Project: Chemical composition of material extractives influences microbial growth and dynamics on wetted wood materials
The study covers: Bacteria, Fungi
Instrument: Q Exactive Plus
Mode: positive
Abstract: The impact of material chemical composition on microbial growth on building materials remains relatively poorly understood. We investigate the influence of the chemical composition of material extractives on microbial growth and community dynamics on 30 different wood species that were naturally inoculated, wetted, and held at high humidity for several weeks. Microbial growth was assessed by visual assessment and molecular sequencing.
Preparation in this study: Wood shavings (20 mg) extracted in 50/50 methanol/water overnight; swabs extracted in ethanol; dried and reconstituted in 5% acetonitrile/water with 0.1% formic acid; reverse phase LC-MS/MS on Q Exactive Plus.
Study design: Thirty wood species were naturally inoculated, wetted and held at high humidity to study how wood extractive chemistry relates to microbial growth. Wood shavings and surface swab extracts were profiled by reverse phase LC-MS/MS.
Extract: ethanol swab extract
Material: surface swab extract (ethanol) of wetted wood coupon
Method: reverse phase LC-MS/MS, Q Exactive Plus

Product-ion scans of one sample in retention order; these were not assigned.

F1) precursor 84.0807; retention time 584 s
mz <- c(56.0494, 57.0378, 63.0531, 84.0807)
RelativeIntensity <- c(26, 20, 26, 100)

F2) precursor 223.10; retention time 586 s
mz <- c(73.0647, 97.9687, 113.9635, 137.9639, 138.9720, 140.9616, 141.9585, 149.0232, 150.0264, 162.0307, 163.0387, 177.0545, 181.0856, 182.9619, 190.0259, 207.0282, 208.0364, 209.0390)
RelativeIntensity <- c(2, 6, 12, 7, 3, 3, 19, 100, 5, 5, 5, 16, 18, 6, 29, 4, 65, 4)

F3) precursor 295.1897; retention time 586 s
mz <- c(52.9840, 66.0346, 88.0756, 101.0596, 111.0076, 115.0387, 127.1121, 129.0180, 149.0230, 157.0495, 158.0531, 209.1175)
RelativeIntensity <- c(2, 2, 4, 3, 4, 22, 3, 22, 4, 100, 14, 12)

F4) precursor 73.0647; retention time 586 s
mz <- c(53.8735, 59.5275, 63.7081, 65.1665, 73.0645)
RelativeIntensity <- c(16, 20, 14, 16, 100)

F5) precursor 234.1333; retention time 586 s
mz <- c(59.0492, 72.9370, 83.0489, 100.1118, 101.0594, 111.0439, 155.0700, 173.0806, 174.0837, 189.0215, 193.0501, 199.0966, 217.1067, 218.1102)
RelativeIntensity <- c(4, 2, 4, 7, 9, 22, 40, 61, 8, 2, 2, 8, 100, 10)

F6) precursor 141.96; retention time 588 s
mz <- c(56.9650, 60.0445, 61.0074, 70.0125, 77.0201, 79.0177, 86.0255, 88.0230, 95.0853, 100.9567)
RelativeIntensity <- c(9, 4, 93, 100, 6, 37, 6, 4, 3, 3)

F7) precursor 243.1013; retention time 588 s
mz <- c(105.0700, 107.0488, 119.0491, 121.0647, 123.0440, 133.0648, 135.0440, 141.9590, 145.0644, 149.0602, 161.0116, 161.1328, 181.0856, 182.0892, 200.2378, 201.2405, 215.0702, 243.1014)
RelativeIntensity <- c(11, 10, 12, 29, 9, 80, 7, 28, 7, 25, 7, 8, 9, 50, 10, 100, 8, 40)

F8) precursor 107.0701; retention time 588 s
mz <- c(79.0541, 91.0539, 93.0565, 95.0488)
RelativeIntensity <- c(29, 100, 28, 16)

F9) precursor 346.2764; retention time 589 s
mz <- c(75.0260, 93.0364, 117.0729, 230.2111, 242.2297, 286.2195, 287.2242, 304.2295)
RelativeIntensity <- c(100, 9, 13, 5, 5, 59, 3, 27)

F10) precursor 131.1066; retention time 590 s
mz <- c(72.9371, 73.0647, 75.0260, 77.9987, 78.9989, 83.9965, 87.0039, 88.0041, 89.0595, 95.0118, 98.9610, 112.9666, 113.9635, 114.9657, 115.9639, 127.9790)
RelativeIntensity <- c(7, 9, 10, 11, 20, 3, 9, 24, 6, 3, 4, 4, 100, 4, 53, 8)

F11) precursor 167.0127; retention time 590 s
mz <- c(59.0492, 73.0647, 84.9377, 84.9595, 85.9453, 107.0853, 108.9612, 111.0205, 121.0646, 121.1009, 124.9565, 125.9641, 126.9549, 126.9717, 142.9668, 149.0231, 149.0594, 149.0963)
RelativeIntensity <- c(13, 49, 3, 100, 5, 5, 10, 17, 8, 3, 16, 9, 4, 13, 18, 5, 8, 4)

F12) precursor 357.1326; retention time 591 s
mz <- c(75.0260, 118.0775, 129.0697, 133.1005, 137.0597, 157.0648, 159.0802, 160.1247, 161.0958, 162.0988, 175.0755, 176.1195, 177.0908, 177.1232, 178.0941, 189.0910, 249.1846, 250.1877)
RelativeIntensity <- c(25, 21, 10, 4, 29, 10, 4, 4, 100, 19, 12, 36, 48, 5, 6, 16, 84, 20)

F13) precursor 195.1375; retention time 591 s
mz <- c(71.9517, 72.9371, 81.0333, 89.0596, 95.0491, 108.9610, 109.9585, 112.9660, 113.9402, 113.9636, 126.9717, 127.9790, 133.0856, 135.0440, 137.0958, 163.0751, 177.0909, 195.1383)
RelativeIntensity <- c(3, 12, 10, 18, 3, 3, 3, 9, 6, 100, 3, 3, 2, 3, 2, 17, 6, 6)

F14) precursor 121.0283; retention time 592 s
mz <- c(54.0429, 57.0699, 62.9291, 65.0385, 93.0336, 93.0698, 121.0281)
RelativeIntensity <- c(8, 8, 8, 8, 10, 23, 100)

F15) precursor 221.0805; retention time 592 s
mz <- c(56.9650, 81.0696, 105.0697, 121.1007, 139.1115, 139.9635, 156.0257, 160.0220, 162.0670, 178.0622, 182.1248, 185.1172, 190.0621, 191.0338, 191.0695, 193.0855, 206.0569, 221.0804)
RelativeIntensity <- c(8, 5, 5, 4, 7, 6, 16, 4, 7, 16, 4, 8, 65, 30, 5, 47, 27, 100)

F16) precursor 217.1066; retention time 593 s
mz <- c(55.0543, 67.0542, 69.0696, 81.0695, 83.0490, 89.0595, 95.0854, 101.0596, 111.0439, 111.1167, 121.1005, 155.0700, 156.0736, 163.1481, 173.0807, 174.0847, 199.0964, 217.1058)
RelativeIntensity <- c(7, 3, 10, 6, 22, 5, 3, 10, 50, 3, 3, 100, 3, 8, 76, 7, 8, 67)

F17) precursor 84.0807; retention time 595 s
mz <- c(56.0497, 62.9314, 84.0807)
RelativeIntensity <- c(94, 33, 100)

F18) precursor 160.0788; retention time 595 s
mz <- c(75.0261, 80.0865, 92.0524, 105.0698, 113.8620, 114.0910, 117.0701, 117.9590, 118.0317, 133.0646, 136.0429)
RelativeIntensity <- c(65, 5, 51, 8, 5, 7, 6, 8, 100, 53, 10)

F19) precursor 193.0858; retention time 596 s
mz <- c(55.0181, 59.0493, 105.0696, 107.9595, 111.9680, 133.0280, 133.0648, 135.0437, 135.1164, 137.0596, 150.0674, 151.9798, 160.0514, 161.0596, 162.0675, 175.0750, 175.1481, 193.0858)
RelativeIntensity <- c(49, 21, 6, 11, 13, 17, 20, 5, 13, 20, 5, 5, 5, 69, 17, 53, 5, 100)

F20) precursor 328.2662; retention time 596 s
mz <- c(75.0260, 76.0253, 93.0365, 98.9841, 117.0728, 137.0227, 137.0596, 149.0592, 174.9909, 206.0835, 269.0435, 273.0765, 273.1095, 286.2199, 297.0401, 301.0703, 311.0540, 314.0417)
RelativeIntensity <- c(100, 2, 3, 51, 11, 2, 15, 2, 3, 2, 24, 9, 2, 12, 3, 38, 4, 12)

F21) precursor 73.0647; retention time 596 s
mz <- c(55.0543, 61.0883, 73.0648)
RelativeIntensity <- c(13, 14, 100)

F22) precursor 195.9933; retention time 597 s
mz <- c(72.9371, 81.0332, 83.9296, 89.0596, 112.9665, 113.9402, 113.9636, 126.9719, 127.9791, 137.0961, 154.9664, 163.0751)
RelativeIntensity <- c(14, 5, 4, 10, 5, 6, 100, 3, 6, 2, 4, 6)

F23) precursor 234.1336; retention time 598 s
mz <- c(59.0495, 83.0488, 89.0597, 98.9611, 100.1118, 100.9562, 101.0597, 111.0439, 144.9948, 155.0699, 173.0806, 193.0493, 199.0965, 217.1068, 218.1108)
RelativeIntensity <- c(3, 5, 2, 3, 10, 2, 5, 21, 3, 42, 66, 4, 5, 100, 3)

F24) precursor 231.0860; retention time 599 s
mz <- c(58.0651, 110.0018, 119.0071, 166.1580, 170.0004, 179.0060, 184.0044, 186.0143, 187.0139, 188.0113, 191.0157, 194.0228, 195.0190, 195.1381, 196.1417, 197.0167, 199.0219, 200.0207)
RelativeIntensity <- c(2, 4, 4, 2, 3, 70, 7, 9, 3, 100, 7, 2, 11, 3, 2, 11, 2, 3)

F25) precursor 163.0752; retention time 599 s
mz <- c(55.0543, 57.0701, 72.0006, 82.0135, 83.0853, 89.0596, 91.0540, 94.8717, 105.0334, 107.0857, 121.0656, 135.0805, 145.0649, 163.0751)
RelativeIntensity <- c(11, 35, 4, 8, 8, 50, 4, 4, 100, 4, 5, 35, 11, 89)

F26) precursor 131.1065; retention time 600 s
mz <- c(68.9933, 72.9371, 73.0650, 75.0258, 77.9987, 78.9989, 87.0040, 88.0042, 89.0596, 112.9664, 113.9636, 115.9641, 127.9793)
RelativeIntensity <- c(3, 7, 7, 8, 12, 15, 7, 20, 7, 4, 100, 39, 7)

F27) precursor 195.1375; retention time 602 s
mz <- c(72.9371, 81.0334, 81.0697, 83.9294, 89.0596, 112.9667, 113.9403, 113.9636, 126.9719, 127.9791, 133.0860, 135.0437, 135.1168, 137.0964, 154.9665, 163.0752, 177.0915, 195.1374)
RelativeIntensity <- c(13, 13, 3, 3, 21, 17, 9, 100, 3, 4, 3, 3, 3, 3, 4, 17, 4, 6)

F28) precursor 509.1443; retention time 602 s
mz <- c(58.9919, 64.0858, 91.9709, 103.0127, 109.1325, 137.0595, 177.0546, 179.8521, 255.0642, 271.0600, 299.0546, 300.0598, 301.0699, 382.3502)
RelativeIntensity <- c(4, 4, 5, 4, 4, 22, 6, 4, 9, 60, 100, 9, 29, 5)

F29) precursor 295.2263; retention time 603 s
mz <- c(59.0493, 67.0540, 107.0855, 111.0078, 115.0384, 123.0807, 129.0179, 133.0493, 149.0230, 151.1125, 157.0494, 158.0529, 183.9822, 211.0754, 237.0907, 253.0854, 255.0650, 277.1222)
RelativeIntensity <- c(3, 5, 3, 4, 25, 4, 17, 4, 4, 3, 100, 12, 3, 5, 4, 4, 4, 3)

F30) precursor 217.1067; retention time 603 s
mz <- c(69.0699, 81.0696, 83.0489, 94.0413, 95.0852, 101.0596, 111.0439, 113.9631, 123.0441, 135.9275, 147.0441, 155.0701, 156.0734, 163.1473, 165.0092, 173.0807, 174.0835, 217.1058)
RelativeIntensity <- c(9, 5, 26, 13, 3, 12, 50, 3, 4, 3, 6, 100, 4, 4, 9, 72, 3, 79)

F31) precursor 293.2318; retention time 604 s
mz <- c(59.0495, 115.0389, 129.0179, 139.0022, 147.1534, 151.0387, 157.0494, 182.1446)
RelativeIntensity <- c(3, 18, 17, 3, 2, 3, 100, 2)

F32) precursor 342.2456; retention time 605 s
mz <- c(59.0603, 75.0261, 105.0333, 117.0724, 137.0597, 152.0699, 161.0599, 163.0747, 240.2317, 254.0559, 300.1232, 301.1398, 325.0699)
RelativeIntensity <- c(9, 100, 8, 9, 28, 9, 8, 12, 45, 7, 9, 55, 11)

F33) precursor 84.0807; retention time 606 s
mz <- c(56.0496, 63.9432, 84.0804)
RelativeIntensity <- c(100, 34, 74)

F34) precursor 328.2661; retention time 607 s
mz <- c(75.0260, 76.0255, 93.0364, 98.9842, 117.0730, 137.0602, 151.1290, 191.0346, 286.2195, 296.0676, 304.2300, 316.1775)
RelativeIntensity <- c(100, 3, 8, 31, 13, 4, 2, 3, 12, 2, 4, 2)

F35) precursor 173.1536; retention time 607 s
mz <- c(59.0492, 67.0541, 95.0853, 104.0085, 109.1011, 122.0196, 122.0357, 132.0036, 150.0140, 155.0705)
RelativeIntensity <- c(35, 7, 7, 14, 23, 12, 7, 100, 13, 14)

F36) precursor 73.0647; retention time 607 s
mz <- c(63.0463, 73.0647)
RelativeIntensity <- c(21, 100)

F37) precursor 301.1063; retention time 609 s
mz <- c(107.0489, 124.0518, 135.0437, 137.0231, 139.0751, 151.0751, 163.0386, 164.0421, 165.0906, 167.0699, 191.0696, 301.1065)
RelativeIntensity <- c(11, 3, 45, 9, 52, 15, 100, 4, 4, 40, 2, 14)

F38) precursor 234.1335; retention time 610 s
mz <- c(83.0489, 100.1119, 101.0597, 108.1212, 111.0438, 155.0699, 173.0807, 192.0514, 193.0494, 199.0961, 206.0260, 217.1068, 218.1103)
RelativeIntensity <- c(4, 5, 3, 2, 20, 41, 59, 3, 11, 4, 3, 100, 3)

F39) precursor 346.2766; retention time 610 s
mz <- c(75.0260, 76.0255, 81.0334, 83.0854, 89.0416, 93.0365, 95.0490, 117.0728, 193.1225, 211.1330, 230.2105, 242.2296, 286.2191, 287.2211, 293.2098, 304.2293, 305.2336)
RelativeIntensity <- c(100, 2, 2, 3, 4, 8, 3, 14, 5, 7, 4, 5, 60, 7, 5, 25, 3)

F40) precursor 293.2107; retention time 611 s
mz <- c(67.0539, 95.0853, 101.0591, 107.0849, 111.0073, 115.0389, 120.0573, 129.0178, 133.0496, 149.0962, 150.0804, 157.0493, 251.1066, 275.3109, 293.2105)
RelativeIntensity <- c(2, 3, 3, 3, 2, 28, 3, 17, 2, 3, 2, 100, 3, 2, 17)

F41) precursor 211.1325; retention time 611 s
mz <- c(67.0542, 79.0540, 81.0333, 81.0700, 83.0489, 83.0853, 91.0542, 95.0489, 105.0334, 105.0696, 119.0855, 131.0855, 147.1163, 149.0593, 157.1006, 175.1113, 193.1218, 211.1327)
RelativeIntensity <- c(23, 17, 100, 25, 25, 47, 30, 40, 21, 26, 23, 17, 34, 50, 34, 31, 41, 20)

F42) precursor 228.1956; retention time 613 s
mz <- c(55.0545, 67.0543, 69.0698, 81.0698, 83.0854, 93.0698, 95.0854, 97.1010, 101.9646, 105.0697, 109.1012, 119.0854, 133.1010, 145.9298, 147.1168, 175.1480, 193.1222, 193.1585)
RelativeIntensity <- c(19, 36, 18, 46, 38, 16, 100, 27, 15, 11, 62, 28, 29, 14, 20, 61, 16, 15)

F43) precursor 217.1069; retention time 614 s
mz <- c(55.0544, 69.0700, 79.0541, 81.0697, 83.0490, 83.0854, 93.0698, 97.1012, 101.0597, 107.0852, 111.0440, 125.0960, 135.0803, 153.0911, 155.0701, 173.0808, 199.0962, 217.1055)
RelativeIntensity <- c(12, 11, 11, 10, 24, 11, 6, 30, 11, 20, 46, 36, 6, 6, 100, 78, 6, 92)

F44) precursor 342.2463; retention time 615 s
mz <- c(70.0509, 71.0341, 75.0259, 93.0369, 95.0860, 117.0726, 137.0594, 161.0598, 163.0753, 194.0837, 196.8452, 256.2087, 300.1238, 301.1442, 324.9570, 325.0719)
RelativeIntensity <- c(5, 5, 100, 6, 7, 11, 14, 13, 7, 7, 6, 6, 41, 17, 6, 8)

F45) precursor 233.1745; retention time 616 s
mz <- c(57.0701, 108.0569, 111.0440, 113.9635, 121.0648, 149.0139, 155.0701, 158.0191, 161.0595, 171.1379, 172.0158, 173.0807, 180.0440, 181.0218, 189.0490, 194.9744, 199.0970, 217.1068)
RelativeIntensity <- c(75, 27, 8, 8, 23, 8, 22, 32, 5, 100, 13, 35, 6, 7, 16, 7, 6, 72)

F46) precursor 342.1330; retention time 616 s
mz <- c(75.0260, 81.0696, 92.0401, 93.0365, 117.0729, 137.0596, 138.0549, 161.0595, 176.0707, 177.0546, 194.0812, 256.2100, 285.0996, 300.1222, 301.1414, 325.0716)
RelativeIntensity <- c(69, 3, 3, 3, 6, 22, 17, 38, 14, 22, 4, 5, 14, 100, 15, 5)

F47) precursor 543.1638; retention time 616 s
mz <- c(80.0302, 88.9265, 107.0102, 107.0491, 120.0330, 123.0443, 137.0595, 147.0441, 151.0748, 153.0541, 161.0603, 167.0696, 215.0692, 255.0652, 271.0595, 285.0769, 385.8214, 507.9934)
RelativeIntensity <- c(5, 5, 6, 33, 5, 20, 100, 11, 10, 53, 7, 26, 7, 9, 34, 7, 7, 7)

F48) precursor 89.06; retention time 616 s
mz <- c(53.9550, 70.0649, 72.0442, 72.0807)
RelativeIntensity <- c(11, 35, 100, 30)

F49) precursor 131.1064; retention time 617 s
mz <- c(68.9934, 72.9370, 73.0646, 75.0260, 77.9986, 78.9988, 82.9963, 87.0039, 88.0041, 89.0595, 98.9612, 112.9666, 113.9635, 114.9659, 115.9639, 127.9791)
RelativeIntensity <- c(3, 6, 4, 6, 13, 10, 3, 7, 13, 5, 2, 6, 100, 3, 25, 8)

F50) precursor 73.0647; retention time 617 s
mz <- c(50.1030, 57.4282, 60.7755, 63.5312, 64.4583, 70.5455, 73.0646)
RelativeIntensity <- c(17, 18, 18, 19, 21, 18, 100)

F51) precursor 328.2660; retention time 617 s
mz <- c(75.0260, 89.0416, 93.0364, 98.9839, 107.0490, 117.0729, 121.0646, 135.0438, 193.1213, 205.0500, 269.0802, 273.1113, 286.2191, 296.0666, 297.0759, 301.1069, 304.2300, 314.0779)
RelativeIntensity <- c(100, 3, 7, 18, 3, 10, 3, 3, 2, 6, 5, 18, 15, 2, 6, 7, 8, 3)

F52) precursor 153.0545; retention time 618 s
mz <- c(71.9402, 73.0647, 78.9988, 79.9966, 88.0041, 89.0019, 89.0597, 100.0137, 101.0107, 111.9684, 112.9667, 115.9639, 117.0907, 117.9594, 135.1014, 138.0308, 138.9801, 153.0544)
RelativeIntensity <- c(10, 100, 35, 28, 33, 24, 50, 16, 14, 10, 17, 59, 18, 42, 35, 11, 12, 82)

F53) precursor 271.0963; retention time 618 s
mz <- c(107.0491, 109.0648, 121.0282, 121.0646, 123.0440, 135.0439, 137.0241, 137.0596, 147.0438, 151.0389, 163.0387, 177.0547, 211.0751, 225.0909, 229.0855, 239.0696, 253.0860, 271.0960)
RelativeIntensity <- c(14, 15, 13, 22, 6, 21, 6, 100, 19, 29, 85, 5, 7, 13, 10, 5, 6, 53)

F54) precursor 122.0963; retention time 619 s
mz <- c(56.9650, 61.0075, 67.0541, 70.0126, 77.0203, 79.0178, 79.0539, 81.0697, 86.0254, 95.0490, 122.0963)
RelativeIntensity <- c(36, 63, 4, 100, 4, 29, 2, 14, 3, 5, 93)

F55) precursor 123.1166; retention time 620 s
mz <- c(56.9650, 61.0074, 67.0542, 70.0125, 70.9801, 77.0201, 79.0178, 79.0541, 81.0699, 88.0229, 95.0491, 123.1167)
RelativeIntensity <- c(38, 64, 5, 100, 2, 3, 32, 4, 26, 2, 13, 9)

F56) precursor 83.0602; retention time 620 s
mz <- c(55.0544, 56.0496, 57.0698, 74.0963, 83.0602)
RelativeIntensity <- c(4, 14, 2, 3, 100)

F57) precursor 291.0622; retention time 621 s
mz <- c(54.0344, 64.0131, 80.0968, 81.0695, 89.0595, 90.0629, 102.1318, 122.0686, 125.9009, 133.0856, 151.0963, 182.9011, 224.1056)
RelativeIntensity <- c(4, 4, 4, 10, 100, 5, 4, 6, 4, 29, 57, 5, 6)

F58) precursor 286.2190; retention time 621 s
mz <- c(75.0258, 75.0437, 109.0646, 123.0437, 137.0595, 138.0629, 148.0514, 149.0231, 161.0594, 163.0387, 181.0853, 229.0855, 230.0888, 230.2113, 257.0793, 258.0833, 269.0797, 286.2189)
RelativeIntensity <- c(4, 5, 2, 4, 100, 18, 3, 8, 10, 9, 12, 84, 36, 7, 13, 5, 7, 5)

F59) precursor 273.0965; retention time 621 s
mz <- c(107.0489, 115.0388, 123.0441, 127.1116, 129.0180, 135.0437, 136.0476, 137.0233, 137.0596, 138.0630, 139.0025, 149.0594, 157.0494, 163.0385, 163.0751, 164.0424, 195.1376, 255.0644)
RelativeIntensity <- c(12, 12, 24, 8, 5, 13, 5, 33, 100, 22, 34, 9, 33, 61, 5, 19, 14, 16)

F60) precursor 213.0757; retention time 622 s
mz <- c(59.9055, 77.0383, 81.0693, 89.0594, 93.0699, 95.0488, 95.0852, 109.1009, 111.0796, 130.9327, 131.9297, 135.0444, 139.0024, 160.8791, 172.1698, 182.8438, 197.1524, 208.1694)
RelativeIntensity <- c(7, 8, 9, 9, 11, 10, 9, 8, 7, 11, 56, 30, 100, 8, 20, 9, 9, 8)

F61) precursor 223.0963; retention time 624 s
mz <- c(72.9369, 96.9716, 97.9687, 113.9636, 137.9639, 140.9615, 141.9585, 149.0232, 150.0268, 159.9458, 162.0039, 171.0088, 176.0067, 177.0544, 178.0166, 180.0141, 182.9611, 192.0775)
RelativeIntensity <- c(2, 2, 9, 20, 6, 5, 25, 100, 5, 3, 2, 32, 3, 9, 5, 20, 3, 3)

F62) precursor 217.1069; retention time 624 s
mz <- c(54.0809, 55.0544, 66.0655, 69.0699, 83.0488, 83.0856, 85.0645, 100.0846, 101.0598, 111.0441, 155.0701, 156.0734, 173.0808, 174.0837, 199.0953, 199.1120, 199.1695, 217.1056)
RelativeIntensity <- c(2, 4, 3, 5, 24, 3, 2, 3, 4, 48, 100, 4, 69, 4, 5, 4, 3, 75)

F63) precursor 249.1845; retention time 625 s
mz <- c(118.0775, 133.1009, 150.0670, 160.1241, 161.0959, 162.0994, 176.1200, 194.0933, 207.0646, 208.0684, 231.1740)
RelativeIntensity <- c(18, 3, 3, 4, 100, 4, 4, 21, 33, 9, 3)

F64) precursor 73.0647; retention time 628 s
mz <- c(57.2924, 73.0647)
RelativeIntensity <- c(17, 100)

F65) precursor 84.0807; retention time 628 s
mz <- c(56.0495, 84.0804)
RelativeIntensity <- c(46, 100)

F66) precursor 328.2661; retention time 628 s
mz <- c(75.0259, 89.0413, 93.0365, 98.9840, 117.0729, 242.2298, 286.2189, 304.2303)
RelativeIntensity <- c(100, 3, 8, 82, 12, 3, 15, 6)

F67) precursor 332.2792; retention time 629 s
mz <- c(83.0855, 93.0697, 95.0854, 97.0648, 98.9840, 107.0851, 109.1012, 119.0854, 121.1009, 135.1166, 137.0596, 149.0597, 149.1322, 151.0388, 153.1273, 243.1014, 271.0963, 291.0610)
RelativeIntensity <- c(7, 14, 34, 5, 37, 22, 23, 6, 24, 100, 14, 19, 12, 19, 16, 16, 12, 13)

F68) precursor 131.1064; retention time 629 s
mz <- c(68.9934, 72.9370, 73.0648, 75.0260, 77.9986, 78.9988, 87.0039, 88.0041, 89.0594, 98.9612, 112.9666, 113.9635, 114.9662, 115.9639, 127.9790)
RelativeIntensity <- c(3, 6, 2, 2, 12, 8, 9, 11, 2, 2, 4, 100, 3, 23, 8)

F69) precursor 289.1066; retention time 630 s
mz <- c(109.0647, 125.0595, 137.0235, 137.0596, 138.0632, 163.0390, 165.0545, 166.0581, 243.1013, 244.1048, 271.0961)
RelativeIntensity <- c(2, 9, 2, 100, 5, 2, 39, 3, 40, 4, 8)

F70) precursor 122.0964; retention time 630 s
mz <- c(54.9913, 56.9650, 61.0074, 70.0126, 79.0178, 79.0541, 81.0697, 86.0256, 95.0489, 95.0855, 103.9556, 122.0962)
RelativeIntensity <- c(1, 23, 39, 45, 17, 2, 3, 2, 4, 2, 2, 100)

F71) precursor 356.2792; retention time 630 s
mz <- c(118.0777, 133.1013, 159.0811, 161.0959, 162.1004, 175.1116, 176.1195, 177.0908, 220.9234, 249.1846, 250.1880, 346.4077)
RelativeIntensity <- c(18, 5, 3, 100, 3, 4, 36, 44, 3, 89, 6, 3)

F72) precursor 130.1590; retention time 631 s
mz <- c(68.9934, 72.9370, 75.0260, 77.9986, 82.9964, 87.0039, 89.0596, 111.9683, 112.9666, 113.9635, 114.9650, 127.9792, 130.1590)
RelativeIntensity <- c(3, 5, 2, 12, 3, 9, 6, 5, 14, 100, 2, 8, 5)

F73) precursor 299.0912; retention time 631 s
mz <- c(137.0595, 151.0388, 163.0386, 175.0383, 239.0698, 243.1014, 244.1041, 257.0800, 267.0645, 271.0961, 281.0802, 284.0676, 299.0908)
RelativeIntensity <- c(1, 7, 1, 1, 2, 12, 1, 1, 1, 6, 1, 2, 100)

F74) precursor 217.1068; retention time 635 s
mz <- c(55.0543, 69.0696, 83.0489, 89.0593, 94.0409, 101.0595, 111.0441, 111.1165, 135.9259, 147.0434, 155.0698, 156.0737, 165.0084, 173.0805, 174.0834, 199.0963, 205.9885, 217.1056)
RelativeIntensity <- c(5, 5, 23, 4, 3, 10, 47, 3, 4, 17, 100, 3, 3, 83, 3, 9, 8, 72)
